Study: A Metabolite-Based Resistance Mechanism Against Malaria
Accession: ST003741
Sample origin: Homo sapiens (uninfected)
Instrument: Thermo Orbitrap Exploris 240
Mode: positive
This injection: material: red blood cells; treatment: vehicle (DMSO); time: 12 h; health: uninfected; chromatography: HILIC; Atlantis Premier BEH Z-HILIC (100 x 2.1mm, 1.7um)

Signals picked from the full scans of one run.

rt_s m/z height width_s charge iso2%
880 805.582 1.2e5 19 - -
880 800.313 1.1e5 8 - -
880 885.522 1.1e5 37 1 -
880 850.615 1.1e5 13 - -
880 797.684 1.1e5 16 - -
880 889.293 1.0e5 6 - -
881 893.235 4.0e5 6 - -
881 846.886 1.8e5 9 - -
881 894.054 1.7e5 19 - -
881 797.947 1.7e5 21 - -
881 721.478 1.6e5 18 - -
881 887.291 1.6e5 9 - -
881 839.441 1.4e5 12 - -
881 842.943 1.2e5 13 - -
881 838.498 1.1e5 12 - -
881 759.750 1.1e5 6 - -
881 794.209 1.0e5 16 - -
881 795.419 9.2e4 7 - -
881 894.409 8.0e4 23 - -
881 892.644 6.8e4 5 - -
882 797.581 1.7e5 15 - -
882 723.240 1.6e5 22 - -
882 891.412 1.5e5 26 - -
882 756.600 1.4e5 7 - -
882 794.102 1.3e5 29 - -
882 794.575 1.2e5 8 - -
882 800.260 1.0e5 12 - -
882 798.684 9.4e4 18 - -
882 837.775 7.3e4 16 - -
882 843.164 7.0e4 7 - -
882 93.501 6.2e4 17 - -
882 889.410 6.2e4 8 - -
883 842.055 1.6e5 15 2 -
883 892.819 1.5e5 29 - -
883 847.107 1.3e5 8 - -
883 793.840 1.1e5 11 - -
883 858.114 1.0e5 9 - -
883 795.633 9.6e4 8 - -
883 802.264 7.9e4 5 - -
883 756.550 6.6e4 11 - -
884 721.096 2.0e5 6 - -
884 757.701 1.9e5 6 - -
884 850.335 1.5e5 17 - -
884 849.217 1.2e5 5 - -
884 838.331 1.1e5 8 - -
884 885.578 1.0e5 11 - -
884 845.940 8.4e4 6 - -
884 850.671 8.0e4 6 - -
884 368.219 5.9e4 25 - -
885 846.719 2.0e5 17 - -
885 210.110 1.2e5 83 - -
885 793.154 8.1e4 6 - -
886 795.947 1.6e5 12 - -
886 844.887 1.3e5 29 - -
886 894.641 9.9e4 22 1 -
886 892.528 9.9e4 6 - -
887 723.335 1.9e5 8 - -
887 892.353 1.6e5 13 - -
887 887.231 1.2e5 17 - -
887 800.314 1.1e5 6 - -
887 885.351 9.6e4 7 2 -
887 886.407 8.6e4 6 - -
887 754.999 6.3e4 7 - -
888 427.094 5.6e5 7 1 -
888 431.101 5.2e5 6 - -
888 721.526 1.6e5 12 - -
888 838.385 1.5e5 16 - -
888 893.819 1.4e5 8 - -
888 800.366 1.4e5 32 - -
888 839.832 1.3e5 6 - -
888 805.739 1.1e5 13 - -
888 847.163 1.1e5 11 - -
888 887.587 1.1e5 6 - -
888 449.076 1.0e5 6 - -
888 848.387 9.4e4 9 - -
888 795.105 9.3e4 5 - -
888 837.220 8.5e4 12 - -
888 453.083 8.2e4 5 - -
888 801.631 6.5e4 10 - -
889 757.651 2.8e5 14 - -
889 798.316 2.1e5 16 - -
889 794.893 1.9e5 17 - -
889 795.999 1.5e5 17 - -
889 756.349 1.5e5 17 - -
889 894.584 1.2e5 10 - -
889 888.409 1.0e5 7 - -
889 802.472 9.8e4 11 - -
889 846.497 9.3e4 6 - -
890 798.368 2.1e5 25 - -
890 723.431 1.7e5 16 - -
890 802.419 1.6e5 12 - -
890 893.702 1.4e5 26 - -
890 887.467 1.3e5 13 - -
890 798.527 2.3e5 7 - -
890 850.168 2.0e5 33 - -
890 887.348 2.0e5 35 1 -
890 758.301 1.4e5 7 - -
890 896.290 1.2e5 11 - -
890 688.593 1.2e5 6 - -
890 889.174 1.2e5 12 - -
890 895.349 9.3e4 8 - -
890 755.048 7.9e4 9 - -
890 250.177 6.5e4 36 - -
890 892.410 6.4e4 6 - -
891 756.499 1.6e5 12 - -
891 849.441 1.4e5 8 - -
891 889.467 1.3e5 22 - -
891 758.050 1.2e5 10 - -
891 758.201 1.2e5 11 - -
891 795.735 9.2e4 6 - -
891 794.316 9.0e4 7 - -
891 845.775 8.2e4 7 - -
892 885.408 1.4e5 17 - -
892 799.737 1.2e5 17 - -
892 839.220 1.1e5 20 - -
892 688.411 9.7e4 9 - -
892 798.944 9.4e4 9 - -
893 800.104 2.0e5 9 - -
893 794.788 1.9e5 10 - -
893 805.581 1.7e5 6 - -
893 844.831 1.6e5 5 - -
893 779.699 1.3e5 20 - -
893 794.525 1.3e5 12 - -
893 843.109 1.1e5 7 - -
893 889.116 1.0e5 7 - -
893 794.422 9.8e4 6 - -
893 836.496 8.6e4 6 - -
893 848.272 6.8e4 12 - -
894 840.832 2.0e5 9 - -
894 889.586 1.8e5 8 - -
894 797.633 1.8e5 19 - -
894 893.586 1.7e5 20 - -
894 887.114 1.5e5 7 - -
894 837.887 1.5e5 18 - -
894 723.383 1.4e5 9 - -
894 896.760 1.4e5 43 - -
894 797.685 1.4e5 8 - -
894 799.840 1.3e5 24 - -
894 424.101 8.2e4 7 - -
894 98.981 6.2e4 11 - -
895 839.278 1.9e5 7 - -
895 838.330 1.6e5 14 - -
895 888.764 1.6e5 10 - -
895 887.526 1.4e5 9 - -
895 847.108 1.2e5 9 - -
895 845.440 1.0e5 8 - -
895 893.762 9.6e4 7 - -
895 882.577 9.0e4 7 - -
895 885.999 8.9e4 8 - -
896 885.630 2.0e5 14 - -
896 794.156 2.0e5 15 - -
896 796.526 1.9e5 12 - -
896 212.043 1.6e5 28 - -
896 896.642 1.6e5 6 - -
896 896.407 1.5e5 15 - -
896 839.387 1.3e5 18 - -
896 794.999 1.3e5 10 - -
896 721.573 1.2e5 6 - -
896 892.470 1.2e5 30 - -
896 688.684 8.6e4 13 - -
896 858.170 8.1e4 8 - -
897 894.526 1.7e5 17 - -
897 843.000 1.2e5 25 - -
897 793.157 1.1e5 6 - -
897 837.164 8.8e4 16 - -
898 893.176 4.1e5 5 - -
898 839.498 1.4e5 13 - -
898 796.580 1.2e5 5 - -
898 887.937 1.2e5 7 - -
898 795.051 9.8e4 10 - -
898 837.830 9.7e4 15 - -
898 805.423 9.4e4 6 - -
898 61.039 8.2e4 171 - -
898 795.892 7.2e4 8 - -
899 757.051 3.3e5 13 - -
899 758.451 1.3e5 10 - -
899 794.103 1.3e5 16 - -
899 800.683 9.5e4 9 - -
899 886.760 6.1e4 6 - -
900 721.192 4.1e5 7 - -
900 837.275 1.9e5 22 - -
900 846.552 1.7e5 9 - -
900 799.892 1.7e5 5 - -
900 888.997 1.4e5 11 - -
900 858.281 1.4e5 15 - -
900 756.950 1.1e5 13 - -
900 837.050 1.0e5 7 - -
901 779.517 3.0e5 4 - -
901 896.821 1.8e5 3 - -
901 797.737 1.7e5 15 - -
901 798.893 1.4e5 16 - -
901 888.881 1.3e5 8 - -
901 837.497 1.2e5 6 2 -
901 757.752 1.1e5 6 - -
901 837.441 1.1e5 8 2 -
901 756.600 9.6e4 6 - -
901 755.048 8.9e4 7 - -
901 98.968 6.3e4 13 - -
902 846.663 2.1e5 9 - -
902 798.158 2.0e5 19 - -
902 887.291 1.8e5 10 - -
902 839.776 1.7e5 38 - -
902 186.981 1.7e5 141 - -
902 779.335 1.3e5 10 - -
902 888.467 1.3e5 6 - -
902 892.762 1.2e5 24 - -
902 98.974 8.8e4 18 - -
902 125.986 4.2e5 140 - -
902 842.166 4.1e5 13 - -
902 891.353 2.2e5 8 - -
902 802.365 2.0e5 8 - -
902 838.552 1.9e5 15 - -
902 805.529 1.6e5 8 - -
902 805.898 1.4e5 7 - -
902 850.503 1.4e5 33 - -
902 758.650 1.2e5 9 - -
902 795.262 1.2e5 11 - -
902 858.337 1.1e5 10 - -
903 798.421 2.2e5 13 - -
903 885.521 1.9e5 16 1 -
903 837.384 1.5e5 10 - -
903 843.220 1.4e5 16 - -
903 837.110 1.2e5 9 - -
903 795.735 1.1e5 10 - -
903 813.320 1.0e5 7 - -
903 836.553 7.8e4 6 - -
903 93.457 6.3e4 6 - -
904 846.830 2.4e5 33 - -
904 845.997 2.1e5 7 - -
904 842.943 2.0e5 7 - -
904 896.348 1.9e5 11 - -
904 802.473 1.7e5 6 - -
904 800.314 1.7e5 12 - -
904 839.165 1.6e5 23 - -
904 892.411 1.6e5 7 - -
904 892.644 1.1e5 6 1 -
904 760.048 9.0e4 6 - -
904 203.223 7.9e4 20 - -
905 796.158 3.6e5 6 - -
905 723.431 2.0e5 17 - -
905 723.336 1.9e5 16 - -
905 723.526 1.9e5 16 - -
905 794.210 1.5e5 9 1 -
905 889.177 1.2e5 5 - -
905 759.101 1.1e5 6 - -
905 886.642 1.1e5 7 - -
905 721.573 1.0e5 5 - -
905 802.632 7.7e4 8 - -
906 886.466 1.9e5 6 - -
906 793.261 1.7e5 7 - -
906 888.528 1.3e5 15 - -
906 899.876 6.9e4 11 - -
907 721.096 2.8e5 28 - -
907 840.110 2.4e5 17 - -
907 805.477 1.7e5 6 - -
907 847.163 1.6e5 6 - -
907 841.998 1.4e5 32 - -
907 885.797 1.3e5 24 - -
907 840.054 1.3e5 12 - -
908 892.352 1.9e5 6 - -
908 893.818 1.8e5 14 - -
908 887.290 1.7e5 7 - -
908 843.110 1.6e5 15 - -
908 755.149 1.1e5 12 - -
908 895.408 8.8e4 5 - -
909 847.052 2.3e5 12 - -
909 838.274 2.0e5 15 - -
909 889.998 1.9e5 21 - -
909 793.998 1.8e5 14 - -
909 756.450 1.7e5 16 - -
909 758.300 1.6e5 12 - -
909 885.910 1.5e5 8 - -
909 839.333 1.5e5 17 2 -
909 795.526 1.1e5 8 - -
909 845.885 8.3e4 8 - -
909 352.245 8.3e4 59 - -
910 842.055 2.5e5 10 - -
910 802.524 2.2e5 19 - -
910 888.233 2.1e5 25 - -
910 758.551 2.1e5 17 - -
910 890.175 1.7e5 12 - -
910 779.608 1.7e5 22 - -
910 849.106 1.5e5 12 - -
911 721.144 4.5e5 16 - -
911 798.210 2.7e5 4 - -
911 839.109 2.2e5 20 - -
911 844.831 1.8e5 6 - -
911 793.945 1.8e5 17 - -
911 805.792 1.8e5 13 - -
911 723.478 1.7e5 8 - -
911 896.290 1.7e5 13 - -
911 889.116 1.5e5 8 - -
911 795.631 1.5e5 7 - -
911 759.150 1.4e5 17 - -
911 758.102 1.1e5 6 - -
911 836.996 9.8e4 6 - -
911 886.293 9.7e4 7 - -
912 857.468 2.1e5 15 - -
912 800.155 1.8e5 16 - -
912 758.201 1.7e5 9 - -
912 839.219 1.7e5 15 - -
912 837.218 1.5e5 12 - -
912 896.819 1.4e5 13 - -
912 887.114 1.3e5 17 - -
912 892.234 1.3e5 17 - -
912 793.156 1.3e5 14 - -
912 847.885 1.0e5 12 - -
912 144.956 8.3e4 35 - -
912 88.585 6.5e4 7 - -
913 799.838 1.8e5 6 - -
913 758.400 1.5e5 13 - -
913 795.314 1.2e5 27 - -
913 837.275 1.2e5 10 2 -
913 793.314 8.6e4 7 - -
913 114.091 7.5e4 9 - -
914 887.407 2.0e5 15 - -
914 888.821 1.9e5 14 - -
914 797.684 1.8e5 23 - -
914 839.164 1.7e5 7 - -
914 796.579 1.6e5 21 - -
914 813.215 1.4e5 16 - -
914 760.098 1.0e5 10 - -
914 887.761 9.8e4 6 - -
914 849.049 7.8e4 8 - -
914 760.148 1.5e5 19 - -
914 886.526 1.2e5 8 - -
914 896.059 1.2e5 7 - -
914 794.998 1.1e5 7 - -
915 888.290 2.3e5 8 - -
915 798.684 2.1e5 26 - -
915 887.996 2.1e5 14 - -
915 892.292 2.0e5 27 - -
915 846.997 1.9e5 26 - -
915 889.526 1.8e5 14 - -
915 837.163 1.7e5 26 - -
915 893.758 1.7e5 17 - -
915 756.350 1.5e5 11 - -
915 846.221 1.5e5 8 - -
915 844.938 1.5e5 8 - -
915 839.498 1.2e5 10 - -
915 882.521 1.1e5 6 - -
916 885.631 2.6e5 12 - -
916 888.350 2.1e5 14 - -
916 890.292 2.0e5 7 - -
916 795.736 1.6e5 10 - -
916 838.387 1.4e5 5 - -
916 838.496 1.2e5 8 - -
916 98.974 8.5e4 9 - -
917 802.471 3.1e5 11 - -
917 896.702 2.4e5 17 - -
917 844.108 2.3e5 6 - -
917 891.410 2.0e5 33 - -
917 800.366 1.8e5 21 - -
917 688.593 1.7e5 9 - -
917 890.233 1.6e5 21 - -
917 805.477 1.5e5 8 - -
917 688.456 1.4e5 8 - -
917 93.507 8.5e4 11 - -
918 846.719 2.4e5 6 - -
918 794.312 2.3e5 13 - -
918 882.408 1.9e5 10 - -
918 850.168 1.7e5 15 - -
918 838.441 1.6e5 21 - -
918 802.261 1.4e5 28 - -
918 858.170 1.4e5 13 - -
918 794.211 1.4e5 10 - -
918 887.232 1.3e5 30 - -
919 405.009 4.8e5 9 - -
919 589.043 2.6e5 8 - -
919 887.938 2.6e5 15 - -
919 758.351 2.3e5 6 - -
919 802.418 2.2e5 18 - -
919 857.167 1.6e5 16 - -
919 857.768 1.5e5 13 - -
919 888.879 1.5e5 11 - -
919 850.058 1.3e5 6 2 -
919 88.550 1.1e5 32 - -
919 845.273 9.7e4 8 2 -
919 791.417 9.0e4 7 - -
920 798.420 3.6e5 13 - -
920 890.115 2.8e5 6 - -
920 798.106 2.7e5 16 - -
920 422.035 2.3e5 9 - -
920 795.368 2.0e5 6 - -
920 837.330 1.8e5 23 - -
920 757.999 1.6e5 6 2 -
920 846.441 1.5e5 8 - -
920 850.613 1.4e5 9 - -
921 891.469 2.0e5 20 - -
921 721.573 1.7e5 14 - -
921 885.854 1.3e5 6 - -
921 892.352 1.0e5 6 - -
922 887.467 2.7e5 25 - -
922 756.650 2.2e5 11 - -
922 802.208 2.0e5 9 - -
922 890.176 1.8e5 5 - -
922 758.151 1.7e5 6 - -
922 886.585 1.2e5 14 - -
922 88.585 7.7e4 7 - -
923 839.442 2.3e5 34 - -
